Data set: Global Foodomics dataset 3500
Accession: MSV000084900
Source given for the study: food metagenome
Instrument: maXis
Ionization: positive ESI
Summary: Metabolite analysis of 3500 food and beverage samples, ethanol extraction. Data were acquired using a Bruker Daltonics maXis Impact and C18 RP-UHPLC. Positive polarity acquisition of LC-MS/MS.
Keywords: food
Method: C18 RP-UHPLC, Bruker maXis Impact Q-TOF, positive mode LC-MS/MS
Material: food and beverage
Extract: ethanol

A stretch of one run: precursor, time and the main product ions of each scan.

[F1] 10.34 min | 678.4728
87.0472 5; 89.0615 19; 99.0823 4; 101.0603 5; 103.0755 6; 117.0926 4; 133.0874 29; 145.1221 6; 147.1062 8; 158.0936 4; 161.1216 5; 173.1092 4; 177.1149 12; 184.0760 100; 185.0804 4; 191.1300 11; 271.1593 4; 359.2090 5

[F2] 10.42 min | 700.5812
89.0618 7; 133.0882 11; 147.1051 5; 177.1139 3; 184.0762 8; 191.1310 3; 252.2721 10; 264.2718 100; 265.2754 20; 282.2827 11; 283.2876 3; 490.5031 3; 502.5037 8; 520.5158 19; 521.5174 7; 682.5695 10; 683.5746 5

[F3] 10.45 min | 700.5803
89.0615 4; 133.0870 6; 184.0756 5; 252.2705 11; 264.2719 100; 265.2752 21; 282.2822 14; 283.2863 3; 502.5034 6; 520.5154 18; 521.5180 5; 682.5677 8; 683.5735 4

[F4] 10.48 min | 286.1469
112.0764 5; 115.0548 21; 116.0614 5; 135.0448 33; 136.0494 4; 138.0952 4; 143.0510 22; 151.0979 3; 159.0465 9; 171.0470 19; 173.0622 5; 201.0573 100; 202.0591 8; 228.8980 9; 230.8961 4; 233.9003 4; 284.3029 4; 286.1469 10

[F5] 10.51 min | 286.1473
112.0758 5; 115.0568 16; 135.0461 42; 136.0462 6; 143.0509 23; 159.0453 8; 171.0471 21; 173.0610 12; 201.0576 100; 202.0589 13; 210.8864 4; 211.8909 4; 212.8850 4; 228.8933 4; 230.8838 4; 233.9028 4; 235.8911 4; 286.1453 12

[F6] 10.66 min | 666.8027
89.0621 35; 103.0795 48; 117.0933 23; 133.0879 100; 147.1030 30; 158.0917 22; 175.1339 29; 177.1152 31; 191.1306 31; 347.2136 17; 389.2574 18; 563.3865 20; 621.4218 25; 663.4501 66; 663.7842 83; 664.1080 40; 664.4392 40; 664.7908 22

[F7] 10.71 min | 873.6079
89.0614 14; 103.0783 11; 117.0912 7; 133.0882 26; 147.1026 16; 161.1174 7; 175.1336 7; 177.1156 13; 191.1298 9; 233.1804 5; 447.3020 6; 505.3426 7; 575.5096 100; 576.5106 22; 621.4261 6; 794.0475 6; 794.5341 6; 873.6087 85

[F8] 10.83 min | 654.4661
89.0609 5; 133.0871 12; 147.1027 7; 315.1797 4; 654.4681 100

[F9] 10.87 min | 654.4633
103.0780 9; 133.0875 13; 147.1055 5; 213.1061 5; 389.2543 5; 654.4681 100

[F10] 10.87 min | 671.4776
89.0619 40; 117.0903 39; 133.0866 44; 144.0761 19; 147.1037 29; 157.1058 33; 175.1342 46; 177.1165 30; 184.0770 39; 193.1332 20; 205.1491 20; 389.2559 34; 573.4902 25; 607.3753 18; 668.1068 22; 668.1561 18; 668.4467 100; 668.7767 41

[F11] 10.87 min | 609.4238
117.0903 6; 313.1982 9; 389.2531 7; 409.2655 6; 505.3341 10; 563.3934 8; 607.4066 9; 609.4163 100

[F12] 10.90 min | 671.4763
87.0471 25; 89.0611 61; 129.0936 28; 133.0850 44; 147.1055 26; 177.1151 26; 184.0754 47; 205.1482 30; 347.2023 25; 371.2434 30; 405.2467 23; 507.4101 48; 563.3740 31; 668.1198 70; 668.1818 33; 668.4599 100; 668.7786 46; 669.1273 54

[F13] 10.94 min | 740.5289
89.0614 19; 103.0774 9; 133.0888 25; 147.1019 15; 158.0934 7; 177.1152 14; 191.1299 11; 199.0946 7; 213.1136 6; 263.2419 10; 306.2818 6; 461.2748 6; 599.5099 100; 600.5123 48; 601.5156 10; 736.8336 10; 737.1714 6; 737.5042 8

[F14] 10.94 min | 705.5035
89.0620 21; 103.0792 9; 117.0954 8; 133.0863 23; 147.1040 8; 151.0866 7; 177.1124 15; 180.1066 7; 184.0765 7; 191.1302 11; 202.1206 6; 213.1103 6; 433.2861 6; 605.5552 12; 606.5562 6; 702.1299 7; 702.4761 6; 705.5011 100

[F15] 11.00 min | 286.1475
115.0560 22; 115.9668 6; 116.9738 8; 135.0455 34; 143.0511 23; 151.1000 6; 159.0431 6; 171.0449 19; 173.0609 9; 201.0565 100; 202.0591 11; 210.8871 8; 228.8960 15; 230.8903 7; 233.9015 7; 238.8788 8; 246.9081 5; 286.1447 16

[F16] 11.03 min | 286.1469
112.0765 4; 115.0553 19; 115.9649 4; 135.0451 52; 143.0506 28; 151.1020 3; 159.0474 7; 171.0463 22; 173.0622 11; 201.0563 100; 202.0592 11; 210.8857 5; 228.8961 8; 230.8917 7; 233.9014 8; 238.8837 5; 256.8903 4; 286.1461 10

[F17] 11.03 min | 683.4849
89.0605 12; 103.0743 6; 117.0901 9; 133.0894 16; 147.1028 6; 177.1162 6; 199.0965 6; 257.2523 5; 393.2479 6; 540.3477 7; 679.4686 6; 680.4619 5; 683.4828 100

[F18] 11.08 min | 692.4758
89.0603 6; 108.0889 7; 117.0947 6; 133.0864 17; 147.1013 6; 157.1265 5; 175.1326 5; 187.1147 6; 190.9066 11; 191.1301 6; 366.2303 5; 373.2255 5; 417.2635 6; 490.2990 5; 518.3445 6; 533.3439 7; 621.4245 8; 692.4738 100

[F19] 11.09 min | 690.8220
89.0610 22; 133.0892 53; 147.1014 28; 177.1109 28; 190.9045 36; 191.1348 20; 194.1271 17; 219.1653 16; 233.1757 17; 424.2791 19; 446.7980 18; 447.2948 17; 505.3343 17; 621.4346 17; 687.4673 100; 687.8051 30; 688.1365 81; 688.4663 27

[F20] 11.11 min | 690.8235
89.0623 46; 115.0779 21; 133.0897 36; 147.1050 30; 190.9064 29; 191.1317 25; 389.2534 23; 417.2719 26; 447.2929 22; 449.2871 18; 504.8319 21; 621.4161 19; 637.4219 20; 679.4727 30; 687.4676 62; 687.8012 100; 688.1374 67; 688.4696 26

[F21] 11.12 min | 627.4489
117.0933 11; 175.1309 5; 380.2410 6; 389.2578 12; 409.7693 5; 438.7848 6; 447.2973 16; 467.3115 10; 505.3354 10; 542.0178 11; 563.3842 5; 621.4167 12; 624.0393 100; 624.0881 33; 624.4299 40; 624.7648 25; 625.0569 12; 625.0972 12

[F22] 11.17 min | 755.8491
89.0612 23; 103.0779 12; 117.0937 12; 133.0879 33; 147.1043 13; 158.0945 16; 177.1186 22; 187.1154 16; 191.1310 19; 199.0965 14; 205.1444 13; 249.1644 11; 329.1963 10; 359.2048 11; 431.2724 11; 702.1466 11; 752.5102 10; 755.8484 100

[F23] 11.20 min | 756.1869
89.0623 34; 103.0775 17; 133.0882 62; 145.1232 15; 147.1024 39; 151.0856 20; 159.1387 14; 177.1161 49; 180.1079 14; 184.0760 17; 191.1305 29; 205.1470 19; 213.1104 18; 271.1551 15; 533.3361 14; 702.1422 17; 754.4906 16; 756.1859 100

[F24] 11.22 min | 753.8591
89.0613 45; 103.0775 25; 133.0878 61; 147.1031 33; 173.0990 20; 177.1136 35; 187.1149 22; 191.1308 37; 213.1136 16; 373.2232 26; 417.2490 18; 431.2619 18; 489.3048 16; 679.4438 18; 750.8395 61; 751.1771 100; 751.5142 41; 751.8466 25

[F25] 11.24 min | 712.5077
89.0613 7; 103.0756 5; 133.0871 19; 147.1019 9; 159.1378 6; 177.1120 7; 187.1108 4; 195.1301 5; 213.1142 8; 317.1961 5; 345.2335 5; 359.2070 7; 373.2282 5; 573.4901 22; 574.4971 5; 621.4035 5; 662.8038 5; 712.5071 100

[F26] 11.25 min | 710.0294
89.0619 100; 103.0774 35; 133.0877 79; 147.1016 47; 159.1398 35; 175.1405 49; 177.1136 64; 186.1257 31; 213.1127 43; 421.0065 37; 431.2715 46; 563.3553 40; 573.5051 66; 667.4305 34; 706.8049 38; 707.1478 39; 708.2285 34; 708.4782 44

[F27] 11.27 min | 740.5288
89.0612 13; 101.0981 6; 103.0776 8; 133.0877 10; 147.1058 7; 158.0960 6; 177.1160 14; 213.1092 9; 263.2393 9; 306.2823 7; 599.5102 100; 600.5128 51; 601.5193 9; 687.4642 7; 736.8371 7; 737.1754 8; 737.4931 7; 738.4708 7

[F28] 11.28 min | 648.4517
157.1224 5; 175.1337 6; 177.1162 4; 389.2580 13; 409.2717 8; 438.7948 5; 447.2999 5; 467.8163 6; 496.3336 5; 561.3704 6; 563.3867 7; 621.4286 4; 645.4041 4; 648.4481 100

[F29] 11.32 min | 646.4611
117.0921 22; 255.1554 14; 380.2493 24; 389.2546 39; 409.2696 31; 438.2947 29; 438.7949 16; 447.2983 28; 467.3174 20; 505.3427 21; 525.3511 14; 554.3817 15; 563.3782 29; 621.4208 31; 643.4453 79; 643.7736 100; 644.1105 57; 644.4503 28

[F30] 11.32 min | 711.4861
89.0622 7; 133.0892 16; 147.1054 6; 175.1358 6; 177.1155 9; 199.0990 6; 331.2160 5; 359.2139 6; 388.2491 5; 389.2518 7; 438.7994 6; 461.2747 5; 463.2913 6; 475.3040 7; 573.4908 8; 658.1125 6; 708.9630 5; 711.4883 100
